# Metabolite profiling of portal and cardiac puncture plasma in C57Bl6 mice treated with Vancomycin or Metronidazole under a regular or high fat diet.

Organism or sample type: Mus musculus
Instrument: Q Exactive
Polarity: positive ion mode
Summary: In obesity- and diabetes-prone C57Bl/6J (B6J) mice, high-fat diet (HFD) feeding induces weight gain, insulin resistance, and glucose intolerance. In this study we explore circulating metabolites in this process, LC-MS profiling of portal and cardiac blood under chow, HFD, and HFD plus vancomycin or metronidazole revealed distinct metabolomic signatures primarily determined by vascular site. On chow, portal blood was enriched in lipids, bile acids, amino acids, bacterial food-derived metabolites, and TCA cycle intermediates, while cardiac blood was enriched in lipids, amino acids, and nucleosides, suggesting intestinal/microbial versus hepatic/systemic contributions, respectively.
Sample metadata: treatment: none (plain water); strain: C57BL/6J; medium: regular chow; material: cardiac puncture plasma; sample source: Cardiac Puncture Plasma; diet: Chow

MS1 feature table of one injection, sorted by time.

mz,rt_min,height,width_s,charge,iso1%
277.163,2.30,9.4e5,2,1,13
155.069,2.30,8.5e5,3,1,10
188.099,2.30,8.2e5,3,-,-
234.132,2.30,7.9e5,3,1,10
137.059,2.30,7.6e5,3,1,9
81.069,2.30,2.5e5,2,-,-
299.144,2.30,2.4e5,3,-,-
121.064,2.30,2.2e5,4,-,-
181.085,2.30,2.1e5,5,-,-
151.075,2.31,2.8e6,3,1,10
123.080,2.31,2.7e6,3,1,8
141.090,2.31,1.2e6,5,1,11
315.132,2.31,1.2e6,3,1,17
225.111,2.31,8.3e5,3,1,16
489.206,2.31,3.2e5,3,-,-
172.169,2.31,3.2e5,2,-,-
141.054,2.31,2.7e5,3,-,-
127.075,2.31,2.2e5,3,-,-
152.070,2.31,2.1e5,6,-,-
391.147,2.31,2.1e5,3,-,-
135.080,2.31,2.0e5,4,-,-
373.138,2.31,2.0e5,2,-,-
211.168,2.31,2.5e6,2,1,13
193.158,2.31,2.0e6,2,1,12
173.116,2.31,1.6e6,2,1,9
256.225,2.31,1.2e6,2,1,17
155.106,2.31,1.2e6,3,1,10
261.131,2.31,5.6e5,3,1,11
137.095,2.31,5.2e5,2,-,-
278.158,2.31,3.3e5,3,-,-
258.205,2.31,3.2e5,2,-,-
190.143,2.31,3.2e5,2,-,-
254.210,2.31,3.0e5,2,-,-
185.030,2.31,2.8e5,9,-,-
109.101,2.31,2.5e5,2,-,-
326.303,2.31,2.2e5,2,-,-
229.179,2.31,2.0e5,1,-,-
181.121,2.31,2.0e5,2,-,-
105.069,2.31,1.9e5,3,-,-
273.252,2.32,1.2e6,2,1,17
175.147,2.32,8.5e5,2,1,18
166.085,2.32,7.3e5,2,1,14
197.153,2.32,6.0e5,2,-,-
179.142,2.32,5.5e5,2,-,-
209.116,2.32,3.9e5,4,-,-
250.176,2.32,3.9e5,2,-,-
211.132,2.32,3.8e5,5,-,-
540.231,2.32,3.2e5,3,1,37
611.245,2.32,2.6e5,2,1,44
386.140,2.32,2.5e5,2,-,-
205.106,2.32,2.4e5,4,-,-
303.178,2.32,2.1e5,3,-,-
119.085,2.32,2.0e5,2,-,-
285.129,2.32,1.3e6,3,1,18
153.090,2.32,1.2e6,2,1,9
248.148,2.32,1.1e6,6,-,-
559.171,2.32,6.7e5,2,1,33
131.106,2.32,6.2e5,2,-,-
95.085,2.32,5.2e5,3,-,-
645.287,2.32,4.8e5,2,1,43
105.090,2.32,4.5e5,3,-,-
87.080,2.32,4.0e5,3,-,-
167.106,2.32,4.0e5,4,-,-
466.407,2.32,3.7e5,2,1,29
377.168,2.32,3.5e5,3,1,13
73.064,2.32,2.9e5,3,-,-
161.132,2.32,2.7e5,2,-,-
191.127,2.32,2.7e5,3,-,-
265.080,2.32,2.6e5,2,-,-
272.220,2.32,2.0e5,2,-,-
240.194,2.32,1.9e5,2,-,-
246.058,2.33,9.4e5,2,1,5
224.184,2.33,8.9e5,2,-,-
438.376,2.33,5.3e5,3,1,23
217.161,2.33,3.5e5,4,-,-
346.146,2.33,3.3e5,2,-,-
345.142,2.33,2.8e5,2,-,-
300.287,2.33,2.5e5,2,-,-
200.042,2.33,2.2e5,4,-,-
195.101,2.33,1.5e6,5,-,-
177.090,2.33,1.2e6,5,1,14
200.164,2.33,9.1e5,2,1,14
452.392,2.33,5.6e5,2,1,30
182.019,2.33,4.0e5,3,-,-
279.091,2.33,3.8e5,2,-,-
253.103,2.33,2.4e5,3,-,-
289.246,2.33,2.3e5,2,-,-
308.204,2.34,9.0e5,4,1,13
276.179,2.34,8.9e5,5,-,-
212.163,2.34,7.5e5,2,-,-
145.060,2.34,4.3e5,3,-,-
208.059,2.34,2.9e5,9,-,-
157.037,2.34,1.9e5,3,-,-
319.126,2.34,1.8e5,5,-,-
218.153,2.34,1.8e5,2,-,-
253.053,2.34,1.5e6,3,-,-
232.068,2.34,1.3e6,3,-,-
230.174,2.34,6.5e5,2,-,-
370.059,2.34,5.4e5,2,1,18
189.063,2.34,5.0e5,3,-,-
159.101,2.35,3.0e5,4,-,-
139.075,2.35,7.5e5,3,1,11
249.031,2.35,6.6e5,2,-,-
424.360,2.35,5.6e5,4,1,26
275.080,2.35,3.7e5,5,-,-
276.128,2.35,3.6e5,3,-,-
342.064,2.36,1.4e6,4,1,13
210.111,2.36,2.1e5,6,-,-
198.148,2.37,6.2e5,4,1,14
186.148,2.37,4.0e5,5,-,-
191.106,2.37,4.0e5,5,-,-
169.133,2.37,2.3e5,4,-,-
216.158,2.37,6.9e5,5,-,-
369.349,2.37,5.2e5,31,1,36
497.057,2.37,1.8e5,50,-,-
242.210,2.38,9.1e5,4,1,19
171.050,2.38,3.9e5,7,-,-
242.174,2.38,3.5e5,4,-,-
130.060,2.38,3.2e5,56,-,-
361.137,2.39,1.1e6,11,1,24
149.026,2.39,1.0e6,6,1,8
302.230,2.39,4.6e5,3,-,-
212.091,2.39,3.7e5,6,1,16
203.076,2.39,1.2e6,8,-,-
74.096,2.39,8.7e5,55,-,-
102.091,2.39,2.1e5,4,-,-
174.050,2.39,1.3e6,10,1,6
128.045,2.39,7.5e5,7,-,-
394.220,2.40,1.1e6,5,1,25
171.148,2.40,6.3e5,133,-,-
160.071,2.40,2.1e5,8,-,-
172.132,2.41,1.7e6,5,1,10
184.132,2.43,4.2e5,7,1,10
223.987,2.44,3.5e5,59,-,-
288.215,2.44,6.3e5,5,-,-
240.158,2.44,1.9e5,12,-,-
202.143,2.44,3.7e5,13,-,-
397.380,2.44,2.1e5,7,-,-
346.166,2.45,2.4e5,37,-,-
137.070,2.46,1.9e5,5,-,-
173.164,2.48,2.1e5,5,-,-
682.122,2.48,2.4e5,7,-,-
158.117,2.48,2.0e5,13,-,-
188.127,2.49,5.6e5,10,-,-
372.125,2.49,2.0e5,13,-,-
132.101,2.49,2.2e6,17,-,-
269.184,2.49,3.1e5,23,-,-
216.195,2.50,1.6e6,6,1,12
170.117,2.50,1.2e6,10,1,10
332.252,2.50,4.1e5,16,-,-
128.106,2.50,2.7e5,29,-,-
288.198,2.51,1.0e6,17,1,10
274.199,2.51,6.3e5,7,1,16
251.184,2.51,6.7e5,14,-,-
258.058,2.53,2.5e6,7,1,12
146.059,2.53,2.3e5,7,-,-
86.096,2.54,3.9e5,20,-,-
180.065,2.55,1.6e6,10,-,-
114.029,2.55,5.0e5,13,-,-
105.033,2.55,3.4e5,10,-,-
157.035,2.55,2.5e5,14,-,-
461.855,2.55,2.5e5,13,1,12
295.046,2.57,2.3e5,21,-,-
171.076,2.57,1.3e6,15,-,-
463.853,2.57,2.3e5,12,-,-
342.042,2.57,1.8e5,52,-,-
206.080,2.58,1.0e6,11,1,13
165.057,2.58,7.7e5,12,-,-
131.048,2.59,1.3e6,11,-,-
156.101,2.60,1.0e6,18,-,-
151.005,2.61,8.8e5,20,-,-
177.090,2.61,7.2e5,8,1,15
247.053,2.61,6.9e5,9,1,11
223.026,2.61,6.9e5,21,-,-
349.235,2.62,2.5e5,10,1,26
179.127,2.63,3.5e5,14,-,-
208.096,2.65,4.2e5,12,1,13
193.143,2.66,9.6e5,15,1,10
172.071,2.66,1.9e5,9,-,-
228.158,2.68,2.0e5,13,-,-
194.080,2.72,1.7e6,12,1,10
260.076,2.74,4.5e5,14,1,13
234.086,2.74,1.8e6,17,-,-
250.986,2.74,3.5e5,55,-,-
273.096,2.76,5.6e5,15,-,-
135.101,2.76,3.3e5,108,-,-
174.112,2.77,9.0e5,14,-,-
259.187,2.77,3.2e5,11,-,-
235.089,2.79,2.1e5,17,-,-
243.096,2.80,8.0e5,20,-,-
130.064,2.80,2.1e5,13,-,-
268.046,2.80,2.0e5,15,-,-
74.060,2.81,4.1e5,11,-,-
233.091,2.81,9.8e5,12,1,10
186.112,2.81,2.6e5,14,1,12
263.104,2.81,2.3e5,15,-,-
237.168,2.82,2.6e5,19,-,-
201.101,2.84,1.9e5,13,-,-
249.081,2.87,7.1e5,18,-,-
338.048,2.87,5.1e5,54,-,-
717.055,2.87,3.0e5,51,-,-
131.044,2.87,2.3e5,16,-,-
700.566,2.87,2.3e5,14,1,45
247.106,2.88,2.6e6,14,1,14
294.139,2.88,8.2e5,17,1,10
172.096,2.88,3.5e5,13,-,-
175.053,2.90,2.4e5,17,1,15
181.052,2.90,1.3e6,18,-,-
218.059,2.90,3.6e5,17,-,-
267.096,2.90,2.5e5,17,1,18
160.096,2.92,4.8e5,14,1,10
158.080,2.92,4.0e5,12,-,-
444.054,2.92,2.9e5,54,-,-
446.051,2.94,3.6e5,55,-,-
165.111,2.94,2.9e5,16,-,-
137.070,2.94,3.0e5,9,-,-
448.048,2.94,2.2e5,54,-,-
369.185,2.95,2.2e5,19,-,-
117.054,2.96,6.9e5,7,-,-
713.061,2.96,5.5e5,54,-,-
715.058,2.96,4.4e5,54,-,-
336.051,2.96,2.8e5,54,-,-
709.067,2.96,2.6e5,54,-,-
285.045,2.97,1.8e5,55,-,-
106.065,2.98,4.7e5,12,-,-
404.261,2.98,2.6e5,17,-,-
499.054,3.00,2.2e5,51,-,-
117.054,3.01,8.1e5,2,1,6
99.043,3.01,4.5e5,21,-,-
154.060,3.01,1.9e5,21,-,-
711.064,3.02,4.8e5,54,-,-
340.045,3.02,4.0e5,54,-,-
337.173,3.02,2.5e5,18,1,26
194.101,3.02,7.5e5,18,-,-
179.127,3.02,4.3e5,19,1,11
76.272,3.02,3.8e5,10,-,-
76.271,3.02,2.5e5,9,-,-
115.038,3.02,2.0e5,21,-,-
160.132,3.03,1.8e5,17,-,-
81.033,3.04,4.3e5,21,1,6
97.039,3.04,3.0e5,14,-,-
299.267,3.04,1.9e5,19,-,-
133.049,3.08,3.3e5,21,-,-
114.037,3.09,6.9e5,20,-,-
246.078,3.09,4.2e5,21,-,-
76.272,3.09,3.8e5,6,-,-
128.045,3.10,5.2e5,8,1,6
113.036,3.10,2.5e5,1,-,-
131.117,3.13,6.1e5,18,-,-
171.050,3.13,3.3e5,16,-,-
269.184,3.14,1.2e6,19,1,16
251.101,3.14,1.1e6,11,-,-
203.076,3.14,6.8e5,16,-,-
144.981,3.14,2.6e5,1,-,-
130.086,3.15,5.0e5,15,-,-
230.137,3.15,4.0e5,14,1,13
287.214,3.15,4.0e5,18,-,-
426.318,3.15,2.1e5,18,1,26
244.153,3.15,1.9e5,11,-,-
160.071,3.15,1.9e5,16,-,-
128.045,3.15,5.5e5,3,1,6
111.055,3.15,4.3e5,10,-,-
347.121,3.15,1.3e6,18,1,19
212.163,3.15,9.1e5,17,-,-
208.096,3.15,2.2e5,13,-,-
86.096,3.17,3.1e5,8,-,-
128.045,3.18,4.9e5,1,-,-
100.075,3.18,3.4e5,60,-,-
668.453,3.19,3.2e5,24,-,-
130.049,3.20,6.1e5,9,1,6
178.052,3.21,2.2e5,8,-,-
194.047,3.21,1.2e6,9,-,-
143.044,3.21,2.1e5,16,-,-
286.210,3.22,2.3e6,19,-,-
76.272,3.22,5.1e5,13,-,-
128.045,3.22,4.8e5,5,1,6
146.080,3.22,4.1e5,15,-,-
219.075,3.22,3.8e5,17,1,14
731.522,3.22,3.6e5,14,-,-
162.054,3.22,2.2e5,12,-,-
331.268,3.23,2.2e5,16,-,-
291.168,3.25,1.1e6,18,1,19
223.153,3.25,5.7e5,21,-,-
708.445,3.25,3.6e5,11,-,-
687.166,3.26,3.6e5,16,1,46
685.168,3.27,9.9e5,16,-,-
124.086,3.31,2.4e6,2,-,-
74.351,3.31,3.9e5,3,-,-
74.350,3.31,2.9e5,4,-,-
74.351,3.32,4.7e5,1,-,-
74.096,3.33,3.3e5,2,-,-
144.981,3.33,3.3e5,12,-,-
630.172,3.34,1.9e5,11,-,-
632.166,3.34,2.8e6,12,1,46
667.179,3.34,9.1e5,11,1,33
684.138,3.34,7.2e5,10,1,39
700.132,3.34,6.5e5,10,-,-
657.198,3.34,6.5e5,9,1,48
74.351,3.34,5.6e5,7,-,-
74.350,3.34,3.1e5,4,-,-
648.161,3.34,2.6e5,8,-,-
728.127,3.34,2.0e5,7,-,-
652.149,3.35,2.2e6,13,1,38
614.176,3.35,1.2e6,10,1,40
665.164,3.35,5.9e5,6,1,31
611.245,3.35,5.5e5,9,1,38
654.126,3.35,4.6e5,9,1,39
619.159,3.35,4.3e5,6,1,42
686.172,3.35,4.3e5,16,-,-
651.139,3.35,3.4e5,17,-,-
702.128,3.35,2.5e5,10,-,-
678.170,3.35,2.4e5,8,1,38
74.463,3.35,2.0e5,11,-,-
649.169,3.35,3.2e5,8,1,39
682.120,3.35,1.9e5,20,-,-
146.980,3.35,1.9e5,14,-,-
199.143,3.38,9.0e5,15,-,-
74.096,3.38,3.1e5,2,-,-
701.136,3.39,3.2e5,10,-,-
631.158,3.40,5.8e5,14,-,-
774.214,3.43,6.9e5,10,1,49
670.141,3.43,5.1e5,15,1,25
668.143,3.44,1.8e6,15,-,-
165.111,3.44,4.6e5,18,-,-
114.091,3.45,5.0e5,16,-,-
697.205,3.46,4.1e5,13,-,-
74.060,3.46,2.8e5,14,-,-
674.129,3.46,2.6e5,11,-,-
667.135,3.48,2.1e6,15,-,-
669.131,3.48,5.0e5,13,-,-
666.127,3.50,5.0e5,17,-,-
704.138,3.50,1.9e5,7,-,-
703.134,3.51,4.2e5,8,-,-
650.131,3.51,2.8e5,7,-,-
705.132,3.51,2.5e5,7,-,-
114.054,3.54,3.1e5,13,-,-
208.063,3.55,5.2e5,11,-,-
132.065,3.55,2.8e5,13,-,-
211.188,3.58,1.0e6,15,-,-
131.533,3.58,2.5e5,2,-,-
131.056,3.58,2.3e5,7,-,-
239.138,3.58,2.0e5,11,-,-
176.037,3.60,2.8e6,2,-,-
116.045,3.61,2.4e6,14,-,-
188.066,3.61,1.2e6,16,-,-
270.168,3.62,3.4e5,14,-,-
281.194,3.62,2.0e5,18,-,-
121.068,3.62,1.8e5,12,-,-
129.065,3.63,7.7e5,3,-,-
199.045,3.63,3.7e5,15,-,-
131.056,3.63,2.5e5,7,-,-
231.071,3.63,2.2e6,15,-,-
181.032,3.64,6.1e5,10,-,-
130.049,3.65,9.6e5,4,-,-
129.065,3.65,8.9e5,2,-,-
285.092,3.65,2.4e5,10,-,-
156.039,3.67,4.1e5,15,-,-
123.050,3.67,2.8e5,2,-,-
130.049,3.67,1.1e6,1,-,-
86.096,3.67,2.3e5,2,-,-
242.030,3.68,5.4e5,11,-,-
74.096,3.68,6.1e5,20,-,-
88.021,3.68,2.3e5,11,-,-
256.029,3.69,4.8e5,13,-,-
129.065,3.70,1.2e6,1,-,-
310.145,3.71,5.1e5,10,-,-
134.026,3.72,1.9e6,11,-,-
226.142,3.72,9.7e5,14,-,-
162.021,3.72,7.9e5,11,-,-
222.024,3.72,7.3e5,11,1,9
124.052,3.72,5.3e5,10,1,9
251.076,3.72,3.7e5,17,-,-
275.104,3.72,2.7e5,14,1,18
218.137,3.72,2.5e5,11,-,-
247.091,3.72,1.2e6,16,1,10
224.040,3.72,1.1e6,11,-,-
216.122,3.72,4.1e5,13,1,15
208.098,3.72,3.9e5,9,-,-
137.045,3.72,3.4e5,16,-,-
436.157,3.72,3.3e5,17,-,-
726.141,3.72,3.0e5,9,-,-
144.981,3.73,6.3e5,1,-,-
146.980,3.73,2.7e5,1,-,-
414.118,3.73,3.6e5,10,1,19
413.122,3.73,2.6e5,11,-,-
309.149,3.73,2.6e5,10,-,-
307.133,3.73,2.1e5,9,-,-
147.076,3.74,1.6e6,13,-,-
210.113,3.74,1.6e6,7,-,-
129.065,3.74,1.6e6,5,1,6
115.050,3.74,7.4e5,15,-,-
125.059,3.74,1.8e5,11,-,-
308.129,3.74,3.2e5,10,-,-
185.127,3.75,4.8e5,11,1,11
130.049,3.75,1.6e6,5,1,6
192.090,3.76,3.1e5,7,-,-
240.158,3.76,2.0e5,11,-,-
193.087,3.76,1.2e6,7,1,8
209.117,3.76,4.7e5,8,-,-
316.137,3.76,4.1e5,13,-,-
